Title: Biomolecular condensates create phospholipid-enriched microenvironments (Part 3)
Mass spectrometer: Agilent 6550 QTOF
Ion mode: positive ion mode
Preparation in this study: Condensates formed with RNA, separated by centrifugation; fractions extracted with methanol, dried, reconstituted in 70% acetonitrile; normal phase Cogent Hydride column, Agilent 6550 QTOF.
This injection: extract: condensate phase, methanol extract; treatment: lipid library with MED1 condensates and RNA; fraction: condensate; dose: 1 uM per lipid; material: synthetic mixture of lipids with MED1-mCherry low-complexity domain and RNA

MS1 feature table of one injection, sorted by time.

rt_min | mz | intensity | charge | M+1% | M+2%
2.79 | 227.165 | 2.4e4 | - | - | -
2.83 | 237.222 | 3.4e4 | - | - | -
2.85 | 217.106 | 3.6e4 | - | - | -
2.85 | 291.265 | 2.7e4 | - | - | -
2.85 | 190.091 | 2.7e4 | - | - | -
2.85 | 241.180 | 2.6e4 | - | - | -
2.85 | 277.251 | 2.1e4 | - | - | -
2.85 | 250.140 | 1.9e4 | - | - | -
2.87 | 218.104 | 3.5e4 | - | - | -
2.87 | 134.081 | 3.3e4 | - | - | -
2.87 | 212.151 | 3.0e4 | - | - | -
2.87 | 241.216 | 2.9e4 | - | - | -
2.87 | 227.201 | 2.4e4 | - | - | -
2.87 | 263.234 | 2.4e4 | - | - | -
2.87 | 222.121 | 2.0e4 | - | - | -
2.88 | 209.154 | 2.7e4 | - | - | -
2.88 | 213.150 | 2.3e4 | - | - | -
2.88 | 89.071 | 2.2e4 | - | - | -
2.88 | 222.099 | 1.8e4 | - | - | -
2.90 | 223.206 | 4.3e4 | - | - | -
2.90 | 259.131 | 2.9e4 | - | - | -
2.90 | 279.161 | 2.2e4 | - | - | -
2.90 | 170.119 | 2.2e4 | - | - | -
2.90 | 236.165 | 2.0e4 | - | - | -
2.97 | 223.213 | 4.0e4 | - | - | -
2.97 | 149.031 | 3.2e4 | - | - | -
2.97 | 238.149 | 3.1e4 | - | - | -
2.97 | 209.162 | 2.8e4 | - | - | -
2.97 | 255.240 | 2.3e4 | - | - | -
2.97 | 213.158 | 2.1e4 | - | - | -
2.97 | 236.173 | 2.1e4 | - | - | -
2.97 | 307.210 | 1.9e4 | - | - | -
2.98 | 241.223 | 2.6e4 | - | - | -
2.98 | 291.272 | 2.5e4 | - | - | -
2.98 | 263.242 | 2.4e4 | - | - | -
2.98 | 165.063 | 2.1e4 | - | - | -
2.98 | 283.235 | 2.0e4 | - | - | -
2.98 | 219.146 | 2.0e4 | - | - | -
2.98 | 277.258 | 1.8e4 | - | - | -
3.00 | 326.210 | 2.5e4 | - | - | -
3.00 | 279.214 | 2.4e4 | - | - | -
3.00 | 269.256 | 2.3e4 | - | - | -
3.02 | 89.071 | 2.6e4 | - | - | -
3.02 | 227.174 | 2.0e4 | - | - | -
3.03 | 790.590 | 3.3e4 | - | - | -
3.05 | 121.051 | 4.0e4 | - | - | -
3.05 | 227.208 | 2.4e4 | - | - | -
3.07 | 331.061 | 2.3e4 | - | - | -
3.07 | 213.193 | 2.1e4 | - | - | -
3.12 | 904.694 | 3.3e4 | - | - | -
3.13 | 177.096 | 3.0e4 | - | - | -
3.13 | 170.125 | 2.8e4 | - | - | -
3.17 | 266.220 | 3.6e4 | - | - | -
3.17 | 208.177 | 2.1e4 | - | - | -
3.17 | 241.186 | 1.9e4 | - | - | -
3.20 | 190.098 | 2.8e4 | - | - | -
3.25 | 220.177 | 4.1e4 | - | - | -
3.25 | 241.182 | 1.9e4 | - | - | -
3.27 | 177.088 | 2.7e4 | - | - | -
3.28 | 295.197 | 2.8e4 | - | - | -
3.28 | 195.125 | 2.7e4 | - | - | -
3.30 | 307.204 | 1.9e4 | - | - | -
3.30 | 278.196 | 1.8e4 | - | - | -
3.35 | 834.616 | 2.4e4 | - | - | -
3.36 | 268.106 | 2.0e4 | - | - | -
3.38 | 901.237 | 1.7e4 | - | - | -
3.41 | 186.077 | 2.3e4 | - | - | -
3.43 | 170.118 | 2.8e4 | - | - | -
3.43 | 149.024 | 2.1e4 | - | - | -
3.45 | 744.555 | 2.9e4 | - | - | -
3.46 | 232.119 | 2.4e4 | - | - | -
3.50 | 948.719 | 3.0e4 | - | - | -
3.51 | 295.196 | 2.8e4 | - | - | -
3.53 | 716.524 | 3.9e4 | - | - | -
3.53 | 209.158 | 2.3e4 | - | - | -
3.63 | 190.090 | 2.9e4 | - | - | -
3.68 | 718.537 | 2.1e4 | - | - | -
3.73 | 690.507 | 3.3e4 | - | - | -
3.84 | 60.044 | 4.0e4 | - | - | -
3.84 | 127.015 | 2.3e4 | - | - | -
3.84 | 328.233 | 2.0e4 | - | - | -
3.99 | 992.746 | 3.0e4 | - | - | -
4.01 | 247.128 | 2.2e4 | - | - | -
4.06 | 415.212 | 2.2e4 | - | - | -
4.09 | 774.590 | 2.0e4 | - | - | -
4.17 | 321.315 | 1.8e4 | - | - | -
4.19 | 292.191 | 2.2e4 | - | - | -
4.21 | 331.054 | 2.3e4 | - | - | -
4.22 | 209.157 | 2.0e4 | - | - | -
4.26 | 194.103 | 2.6e4 | - | - | -
4.26 | 351.227 | 2.2e4 | - | - | -
4.29 | 208.119 | 2.5e4 | - | - | -
4.29 | 291.263 | 1.9e4 | - | - | -
4.32 | 353.232 | 1.9e4 | - | - | -
4.37 | 236.096 | 2.4e4 | - | - | -
4.55 | 277.142 | 2.1e4 | - | - | -
4.57 | 1036.772 | 2.3e4 | - | - | -
4.75 | 774.590 | 1.7e4 | - | - | -
4.77 | 209.156 | 2.1e4 | - | - | -
4.80 | 415.212 | 2.0e4 | - | - | -
